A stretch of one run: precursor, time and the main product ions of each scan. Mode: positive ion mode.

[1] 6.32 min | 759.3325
[321.0512, 107]
[455.1130, 69]
[499.2588, 21]
[522.2632, 28]
[701.3721, 1000]
[702.3737, 304]
[703.3781, 73]
[717.3347, 49]

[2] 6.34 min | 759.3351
[123.0433, 51]
[140.0696, 43]
[321.0531, 170]
[437.0947, 45]
[455.1263, 53]
[587.2773, 38]
[701.3707, 1000]
[702.3715, 394]
[703.3762, 77]
[704.3813, 43]
[717.3407, 65]
[718.3375, 45]

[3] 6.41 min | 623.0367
[125.9928, 33]
[331.9535, 69]
[349.9662, 32]
[351.9597, 42]
[393.9719, 123]
[413.9774, 62]
[415.9709, 68]
[455.9863, 124]
[457.9800, 31]
[476.0002, 124]
[477.9889, 235]
[540.0066, 669]
[541.0135, 71]
[558.0173, 190]
[623.0317, 1000]

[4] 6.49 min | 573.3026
[81.0701, 53]
[82.9437, 58]
[98.9870, 51]
[123.0386, 81]
[126.0281, 43]
[155.0101, 125]
[227.0572, 40]
[313.2748, 1000]
[314.2785, 157]
[393.2366, 50]

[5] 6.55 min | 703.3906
[237.1062, 46]
[256.8229, 46]
[309.1878, 39]
[703.3846, 1000]

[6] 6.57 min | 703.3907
[82.9452, 44]
[123.0401, 39]
[177.0896, 41]
[209.0803, 45]
[701.3669, 42]
[703.3868, 1000]

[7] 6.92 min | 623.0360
[269.9378, 51]
[291.9435, 46]
[331.9541, 48]
[351.9608, 50]
[353.9550, 47]
[393.9724, 107]
[413.9794, 92]
[415.9706, 59]
[455.9890, 122]
[457.9843, 47]
[475.9951, 195]
[477.9904, 322]
[478.9886, 51]
[540.0073, 835]
[541.0146, 83]
[558.0141, 332]
[559.0209, 60]
[623.0309, 1000]

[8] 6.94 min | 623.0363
[289.9457, 68]
[290.9284, 76]
[331.9547, 63]
[349.9704, 39]
[351.9611, 71]
[353.9581, 52]
[393.9713, 194]
[395.9664, 38]
[413.9846, 63]
[415.9718, 116]
[455.9882, 131]
[457.9826, 52]
[475.9953, 190]
[477.9918, 364]
[478.9766, 70]
[540.0071, 917]
[541.0066, 154]
[558.0170, 315]
[559.0186, 52]
[623.0330, 1000]

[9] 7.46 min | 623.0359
[289.9475, 62]
[311.9577, 46]
[331.9525, 54]
[351.9578, 74]
[353.9604, 74]
[393.9738, 136]
[395.9679, 49]
[413.9754, 104]
[415.9727, 152]
[455.9874, 160]
[457.9859, 82]
[475.9935, 106]
[477.9886, 272]
[478.9930, 51]
[540.0065, 954]
[541.0046, 78]
[558.0168, 288]
[623.0321, 1000]

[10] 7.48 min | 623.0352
[331.9555, 48]
[393.9768, 117]
[415.9738, 92]
[455.9890, 123]
[457.9861, 43]
[475.9955, 97]
[477.9896, 290]
[540.0070, 791]
[541.0099, 92]
[558.0176, 216]
[623.0322, 1000]

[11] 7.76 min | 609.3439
[151.0757, 35]
[268.1352, 28]
[338.1691, 29]
[605.6475, 24]
[607.3195, 32]
[609.3381, 1000]

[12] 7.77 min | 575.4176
[111.0702, 55]
[123.0401, 61]
[195.0974, 58]
[573.3756, 57]
[575.4146, 1000]

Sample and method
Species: Homo sapiens
MS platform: maXis
Run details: clinical group: Crohn's disease; material: feces
Title: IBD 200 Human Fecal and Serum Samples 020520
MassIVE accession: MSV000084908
